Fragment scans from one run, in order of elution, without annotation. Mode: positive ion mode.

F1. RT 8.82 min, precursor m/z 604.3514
89.0574,26;133.0860,86;181.0852,31;188.1025,42;243.1423,24;263.1041,28
303.1979,31;308.1515,25;514.2850,25;560.3369,28;589.0818,26;589.3183,22
595.8616,23;601.3281,100;601.4199,35;601.4708,52;602.0018,23;602.4809,45
602.7808,28

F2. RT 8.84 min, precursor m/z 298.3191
74.0608,100;84.9602,25;240.0681,23;256.2963,41

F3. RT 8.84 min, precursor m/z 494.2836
89.0615,68;133.0860,59;166.0936,26;288.9222,41;293.1332,28;318.2552,28
479.2419,28;491.3109,100;492.3330,54

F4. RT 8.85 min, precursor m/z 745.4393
87.0439,57;89.0597,100;102.0676,80;122.0637,36;133.0858,31;144.0775,80
166.0865,25;177.1141,62;188.1024,25;211.1229,25;221.1174,29;254.1404,31
265.1413,49;324.1801,23;336.6782,25;415.2614,31;451.2830,26;477.9325,25
628.8516,28;711.6031,28;743.4040,86

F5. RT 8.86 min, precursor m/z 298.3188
74.0590,100;84.9589,30;105.0689,47;190.9936,27;226.0378,20;254.2864,21
256.3000,31

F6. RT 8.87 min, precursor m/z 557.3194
73.0645,29;133.0848,100;137.0524,32;144.0747,41;166.0898,53;177.1128,69
181.0817,37;223.0631,46;226.9545,43;232.1243,29;254.1495,34;265.1355,29
346.3542,29;353.8565,32;355.0673,49;371.1711,32;491.9829,32;493.1713,31
543.2596,41;554.2875,74;555.2538,75;555.2974,75

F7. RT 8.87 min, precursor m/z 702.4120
124.0811,30;133.0838,100;144.0742,53;146.0932,24;157.0843,30;166.0904,52
168.1054,24;177.1055,36;188.1043,31;210.1136,56;221.1393,38;232.1320,25
243.1138,34;254.1407,33;265.1457,26;292.9072,31;428.0248,25;569.3042,26
660.9639,24;698.8731,36;699.3636,92;700.3605,73

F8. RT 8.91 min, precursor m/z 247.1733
100.9734,73;107.0618,14;114.9517,21;114.9876,21;116.9660,21;117.9663,6
118.9864,10;124.0869,100;125.0909,9;132.9637,7;134.9798,31;148.0834,9
152.9876,11;155.0167,7;165.1181,6;197.0658,6;198.1297,8;225.1002,6
229.0899,7;239.1186,8;241.0860,8;243.1047,6

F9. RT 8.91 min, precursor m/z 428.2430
123.0397,92;158.9649,100;179.1055,99;192.0251,67;351.7765,67;383.2174,68

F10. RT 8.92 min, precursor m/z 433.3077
90.9758,66;164.9876,65;179.0012,53;180.0002,85;194.9936,100;210.9888,50
213.0065,39;229.0059,66;263.0923,44;319.1203,44

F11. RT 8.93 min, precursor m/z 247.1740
97.1021,13;100.9365,9;100.9731,59;107.0584,13;114.9494,10;114.9871,10
116.9676,54;124.0864,100;132.9624,10;134.9781,16;143.0804,7;148.0859,19
148.9968,6;152.9894,10;155.0224,6;161.0990,7;169.0353,8;189.1138,8
219.0726,6;225.0996,7;237.1023,6;239.1122,8

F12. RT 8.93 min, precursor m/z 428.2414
185.0751,81;273.0347,100;324.9978,80;332.1604,80;352.8573,89;425.2524,77

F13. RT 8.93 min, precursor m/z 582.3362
89.0593,54;133.0851,50;144.0764,54;166.0881,64;169.0891,46;177.1091,54
179.0676,44;254.1402,54;279.1227,46;372.3269,47;395.1603,48;461.2553,41
494.2596,71;525.2914,55;552.2837,51;556.7977,51;561.6157,46;563.0610,42
570.8045,41;579.2282,41;579.2687,46;580.3318,100

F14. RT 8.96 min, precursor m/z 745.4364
87.0450,61;89.0594,84;124.0822,52;125.8726,30;133.0865,43;144.0785,35
166.0882,72;177.1087,100;193.1129,29;253.1455,31;343.7386,29;349.1844,33
415.2576,44;452.5020,33;453.3135,28;461.2248,28;536.8949,36;657.3580,46
658.9388,35;742.3792,47;743.0682,44;743.4106,66

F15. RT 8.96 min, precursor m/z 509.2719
179.0044,28;204.9313,30;249.1615,26;256.2639,46;351.2923,47;359.2771,43
393.2265,29;407.1855,43;439.2238,32;449.2044,29;463.2522,29;507.2514,100

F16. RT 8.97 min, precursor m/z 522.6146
123.0419,38;133.0836,46;177.1101,47;188.1028,38;267.0036,50;307.1551,41
313.2877,68;331.2994,73;337.1894,37;358.2592,49;366.7679,100;367.1668,39
368.2825,40;435.1643,43;437.2240,47;494.7579,57;498.5997,54;498.9483,39
507.4182,41;507.9233,38

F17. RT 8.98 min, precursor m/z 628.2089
121.0137,67;122.0110,18;137.0085,18;144.0751,12;171.0151,13;223.0614,43
224.0632,18;225.0449,16;266.9968,13;281.0519,23;299.0590,40;300.0573,14
341.0148,23;355.0678,100;356.0664,40;357.0673,14;359.0279,19;371.0952,23
372.1033,13;391.3029,26;625.3071,24;626.3431,63

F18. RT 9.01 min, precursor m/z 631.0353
133.0862,10;144.0760,9;149.0430,10;177.1111,8;188.1025,9;223.0635,61
297.0815,22;299.0611,9;355.0687,100;356.0685,49;357.0635,20;358.0728,12
359.0304,11;371.0985,100;372.0988,42;373.0955,28;429.0854,13;445.1172,21
446.1199,8;628.3214,10;629.3214,33;629.4711,8

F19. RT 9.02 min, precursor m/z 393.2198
114.9970,22;125.0159,12;176.1224,12;192.9655,17;203.1363,20;205.1163,15
208.9618,12;215.1270,21;221.0738,13;221.1494,18;224.1342,28;233.1408,41
251.1382,12;275.0807,17;335.1302,16;347.1632,17;350.2759,13;359.1716,15
359.2822,12;387.2604,13;391.1648,12;391.2070,100

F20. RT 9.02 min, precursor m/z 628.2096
73.0480,14;121.0126,20;137.0094,19;153.0036,14;171.0131,12;223.0620,50
225.0434,17;267.0032,20;281.0532,19;285.0111,24;299.0639,29;341.0176,18
355.0674,100;356.0710,46;357.0653,15;359.0246,18;371.0980,22;372.1017,11
391.3068,15;429.0868,15;625.3227,11;626.3444,78

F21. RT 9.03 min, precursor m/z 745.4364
87.0438,28;89.0611,70;102.0664,34;133.0878,100;144.0789,26;146.0958,36
166.0905,26;177.1113,28;181.0834,36;208.1220,22;254.1403,24;298.1579,22
314.9078,22;323.0009,22;325.9188,20;451.2766,23;453.2767,26;610.3663,22
613.3317,32;685.5726,20;743.1453,26;743.3879,62

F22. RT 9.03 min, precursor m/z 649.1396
73.0286,29;89.0596,43;133.0856,69;137.0567,34;144.0750,43;151.0615,37
166.0884,35;177.1124,100;188.1041,51;235.7913,28;374.2949,39;387.8313,24
393.3142,46;571.0757,28;604.3298,25;645.5983,37;646.3460,33;647.3448,61
647.4280,37;647.5711,27

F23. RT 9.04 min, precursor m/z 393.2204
96.9909,12;100.9704,9;116.9683,13;118.9976,12;149.0203,11;171.1106,14
180.0964,10;190.9255,13;206.1053,11;208.0226,10;212.9995,11;214.1219,12
215.1270,27;222.1461,13;243.1263,11;249.9373,9;277.1440,13;299.1186,14
321.1246,14;372.2313,11;379.3173,12;391.2065,100

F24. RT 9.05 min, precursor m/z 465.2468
158.9311,48;197.0934,47;207.0349,51;281.0569,59;413.9916,48;463.2275,100
463.3787,77

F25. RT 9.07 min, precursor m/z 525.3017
133.0853,10;163.0740,11;193.0189,10;206.1248,7;242.1387,10;285.1072,8
341.2693,20;350.2681,21;359.2746,14;368.7845,7;494.2635,27;507.3939,8
507.4395,8;509.3935,8;522.5942,100;523.1419,7;523.2244,14;523.2697,36
523.5983,65;523.7709,8

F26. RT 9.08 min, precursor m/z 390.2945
58.0650,54;209.9390,63;223.0912,50;241.1266,53;242.9969,42;250.1373,53
299.0650,65;341.2735,48;347.0754,61;350.2670,52;354.1216,55;359.2789,55
367.2666,100;367.7631,60

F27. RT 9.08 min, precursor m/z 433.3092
80.9462,22;118.9986,30;164.9890,29;179.0018,100;179.9994,22;181.9875,22
188.0529,28;194.9963,65;196.9762,21;197.9672,27;198.9867,22;214.9845,23
229.0011,25;232.9980,22;249.0865,32;267.0888,21;345.1641,22;350.2176,20
363.1753,28

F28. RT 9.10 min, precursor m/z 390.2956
121.0150,100;137.0074,67;207.0304,88;214.1203,82;225.0447,69;249.9912,70
310.8896,69;326.2307,67;333.1609,66;333.2034,74;359.2807,96;366.7059,99
369.1836,86;375.1642,71;387.2028,96;388.1946,67

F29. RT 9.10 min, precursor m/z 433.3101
115.9639,11;137.0094,19;139.0049,12;154.9961,15;158.9667,18;164.9825,37
179.0005,100;180.9785,28;194.9938,43;196.9931,24;197.9695,12;209.0846,14
213.0051,43;214.9954,18;229.0023,16;230.0026,11;249.0816,11;263.0938,11

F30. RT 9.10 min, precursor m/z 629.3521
121.0139,11;133.0872,13;138.0058,9;139.0073,9;207.0310,7;223.0631,13
225.0606,7;232.1321,13;299.0564,11;355.0681,16;357.0620,8;371.0990,15
373.2926,8;391.2953,9;449.2368,7;569.3026,9;570.3193,8;611.3348,8
626.0070,8;626.3469,100;626.8466,48;627.3284,40

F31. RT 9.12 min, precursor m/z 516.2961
273.0764,17;402.0825,15;471.2552,15;494.3765,23;513.2684,44;513.6088,100
513.7523,16;513.9470,20;514.2753,25

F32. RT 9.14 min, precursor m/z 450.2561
334.2917,22;349.1775,21;393.2061,21;435.2168,36;447.2224,29;447.2859,100
448.2319,34;448.2846,20

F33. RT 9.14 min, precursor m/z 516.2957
133.0853,29;144.0749,27;249.9351,16;332.9058,14;441.1772,16;494.3772,25
513.2748,60;513.5100,21;513.6118,100;513.9448,25;514.2726,24;514.3765,15

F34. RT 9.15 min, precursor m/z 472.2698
133.0856,57;158.9641,43;315.1514,47;360.3007,34;363.1688,59;469.2497,100
469.3134,31;469.7617,40;469.9193,66

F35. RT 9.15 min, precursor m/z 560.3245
133.0873,60;144.0737,45;188.1007,38;221.1365,49;516.2845,31;520.4346,31
537.9537,27;544.7973,27;557.2880,51;557.4356,38;557.6376,100;557.9708,71
558.3124,75;558.6288,27

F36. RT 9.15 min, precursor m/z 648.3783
133.0849,94;144.0754,89;153.0043,51;157.0839,45;166.0890,74;177.1119,76
188.1068,53;207.7840,45;232.1258,46;313.3336,39;338.3388,57;392.3029,63
481.2531,44;645.3122,68;645.3692,100;645.4428,38;645.5885,96;645.6895,90
645.8286,47;646.0247,77;646.3455,46;646.5916,56

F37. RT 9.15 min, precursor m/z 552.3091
89.0596,19;133.0827,24;223.0632,18;223.1542,12;379.1649,10;481.2579,25
495.2752,11;508.8396,10;509.9463,11;516.2764,15;516.7792,23;549.2666,14
549.6050,12;550.2798,10;550.6283,100

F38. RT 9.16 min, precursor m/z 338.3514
67.0542,19;69.0701,54;71.0861,26;79.0542,31;81.0699,66;83.0856,100
85.1003,19;86.0600,30;93.0699,53;95.0852,65;97.0655,48;97.1007,60
100.0756,36;107.0855,35;109.1008,39;111.0810,38;111.1159,24;114.0916,33
121.1012,64;128.1078,28;135.1161,39;149.1312,27

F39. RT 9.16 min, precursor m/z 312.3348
67.0538,26;74.0599,37;81.0695,37;83.0864,31;88.0737,100;93.0729,28
102.0892,42;116.1047,38;128.1114,32;130.1235,31;153.0536,25;158.1544,34
172.0380,26;247.2408,25

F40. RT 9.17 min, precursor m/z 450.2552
90.9769,39;114.0895,100;117.0900,52;133.0908,43;223.0641,55;280.1578,40
412.2494,39;435.2202,72;447.2298,50;447.2834,50

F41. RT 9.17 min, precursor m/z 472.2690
102.0685,91;123.0422,66;137.0078,62;141.0919,63;167.0893,71;177.1188,80
200.9527,92;251.0462,58;361.3142,76;391.2715,59;394.2938,69;401.2272,55
404.9095,70;428.2400,100;429.2396,85;430.2295,92;433.2997,70;469.2506,100
469.2968,73;470.2574,75;470.3214,64

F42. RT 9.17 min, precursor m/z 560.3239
133.0859,42;144.0748,48;166.0921,26;224.9342,22;254.1417,24;286.1498,18
305.9616,18;309.1960,23;370.1863,24;423.2888,19;463.2504,20;541.7975,21
557.3022,73;557.6357,100;557.8054,24;557.9778,35;558.3021,35;558.6429,26

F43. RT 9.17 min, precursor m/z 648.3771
89.0592,32;133.0860,55;144.0777,38;180.1052,14;181.0839,15;265.1536,19
303.8244,16;310.3123,15;312.3260,54;338.3397,39;374.3944,16;437.2256,22
569.3235,15;614.8073,15;630.6440,16;644.5851,34;645.3576,100;645.5825,67
645.6900,49;646.1461,17;646.3458,46;646.5802,15

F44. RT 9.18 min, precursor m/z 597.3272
80.0530,36;133.0841,37;263.1562,48;336.9324,48;450.2507,43;554.3790,42
560.2993,100;560.8064,60;594.8148,51;595.2551,45;595.3218,51

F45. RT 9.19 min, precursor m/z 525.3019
177.1114,7;235.1324,6;483.4170,5;507.4388,6;508.4157,6;522.5960,100
523.2697,35;523.5056,5;523.5968,53;523.7834,6

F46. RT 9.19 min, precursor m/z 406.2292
139.0762,30;146.1406,32;224.1369,47;237.1052,36;268.0820,31;293.1714,33
305.1640,27;324.1186,40;341.7649,51;342.2702,46;342.7744,29;350.7768,35
351.2748,100;351.7753,39;359.2689,40;359.7779,51;360.2901,47;368.7848,43
369.2866,41;370.9190,27;391.1932,79;403.3120,35

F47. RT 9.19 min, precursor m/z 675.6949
73.0283,5;89.0589,20;97.0995,9;123.1170,5;133.0855,6;135.1160,5
144.0782,7;163.1472,5;166.0892,6;170.1518,7;188.1017,9;212.1998,6
254.1377,6;303.3015,6;304.3000,5;321.3117,22;322.3061,7;338.3404,100
339.3474,28;613.3422,10;629.3016,6;673.3392,19

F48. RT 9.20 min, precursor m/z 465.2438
237.1073,45;281.0481,57;376.2771,54;394.2961,93;395.3017,50;422.2902,100
427.2399,47;428.2188,58;438.0242,45;462.2205,83;463.2199,70;463.3692,60

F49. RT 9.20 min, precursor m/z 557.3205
133.0854,45;166.0895,62;188.1049,23;338.3402,47;339.3437,30;355.0665,25
360.3212,29;361.3346,29;505.9258,23;516.2727,31;542.9350,27;546.2592,24
554.2784,100;554.4055,27;555.2313,59;555.2794,71;555.7934,29

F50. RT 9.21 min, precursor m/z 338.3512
67.0545,17;69.0699,91;71.0854,22;79.0542,28;81.0696,57;83.0856,100
86.0603,23;93.0698,64;95.0857,68;97.0645,51;97.1008,68;100.0756,54
107.0854,44;109.1010,39;111.0801,42;111.1169,19;114.0909,35;121.1010,53
125.0956,25;135.1163,49;139.1115,18;149.1325,30

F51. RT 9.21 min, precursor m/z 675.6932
95.0863,4;97.1016,4;114.0904,3;128.1068,3;135.1173,4;149.1306,4
198.1848,4;303.3041,11;321.3126,22;322.3195,8;338.3397,100;339.3430,24
340.3487,4

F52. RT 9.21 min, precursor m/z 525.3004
133.0863,7;140.0745,5;169.0569,5;179.1142,6;276.1140,5;357.3151,16
437.1575,5;494.2639,12;507.2324,7;522.2469,5;522.5911,100;522.9348,6
523.2687,26;523.5981,45

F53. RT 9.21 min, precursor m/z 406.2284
135.0081,33;194.9984,37;206.1293,44;237.1050,97;324.1182,49;341.7746,77
350.7740,74;351.2760,42;357.8175,33;359.1734,39;359.7842,92;360.2857,85
369.2883,100;369.7843,49;391.1932,85;396.3307,45;397.2635,35

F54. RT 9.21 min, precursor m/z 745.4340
73.0282,30;89.0600,61;124.0833,25;133.0851,94;157.0857,31;166.0913,61
200.1007,32;277.0904,29;307.7605,30;412.2649,67;413.2639,90;513.9474,25
569.1337,27;569.3131,44;637.3461,25;662.3842,26;697.5123,27;714.8849,74
736.4200,44;742.3892,25;743.4073,100;743.5574,28

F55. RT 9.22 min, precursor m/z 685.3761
87.0423,35;121.0141,70;133.0865,68;168.1030,33;177.1117,100;193.1097,31
199.0949,37;221.2303,34;232.1221,46;235.7895,60;240.1209,33;243.1190,39
311.0279,37;338.3398,38;391.3016,53;413.2585,33;643.5736,53;644.5736,33
658.8994,31;662.5338,36;663.0482,33;682.3575,60

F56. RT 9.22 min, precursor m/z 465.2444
135.1164,15;203.0583,16;225.0505,11;243.0826,10;374.2765,12;376.2846,41
377.2972,10;391.2489,12;392.2874,14;394.2963,100;395.2983,33;409.2787,11
410.2722,11;413.3167,16;422.2946,25;427.2450,14;428.2318,23;429.2336,14
462.2285,16;463.2127,27;463.2692,23;463.3779,12

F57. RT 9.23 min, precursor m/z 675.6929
83.0850,3;95.0853,4;97.1015,4;111.1164,3;114.0914,3;135.1160,4
142.1210,3;149.1309,3;156.1385,3;184.1688,4;226.2155,3;303.3030,13
304.3062,3;321.3129,26;322.3161,7;338.3399,100;339.3429,24

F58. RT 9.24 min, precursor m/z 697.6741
89.0592,8;124.0810,3;144.0757,6;177.1135,4;235.7958,3;357.8161,8
360.3223,100;361.3223,24;362.3285,4;694.6081,5

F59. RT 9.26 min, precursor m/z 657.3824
89.0598,31;96.9205,21;133.0855,31;166.0889,22;177.1090,25;188.1038,35
262.9419,16;354.7428,15;410.2728,18;416.7036,21;499.2650,20;509.9262,24
626.3484,33;649.7095,15;654.6802,37;654.8486,27;655.0267,26;655.3607,100
655.6034,23;655.8415,28

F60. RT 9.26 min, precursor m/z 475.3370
90.9762,20;121.0122,27;153.0025,20;171.0102,18;194.9923,21;363.1665,21
385.1777,21;409.2716,37;410.2762,40;457.3112,27;472.2548,100;472.7546,82
473.1872,34;473.2578,24;473.3162,22

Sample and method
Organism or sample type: Homo sapiens
Acquired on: maXis
Preparation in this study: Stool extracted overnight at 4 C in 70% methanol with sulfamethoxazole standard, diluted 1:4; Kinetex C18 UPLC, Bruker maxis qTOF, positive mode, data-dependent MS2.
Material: standard mix
Run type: standard
Data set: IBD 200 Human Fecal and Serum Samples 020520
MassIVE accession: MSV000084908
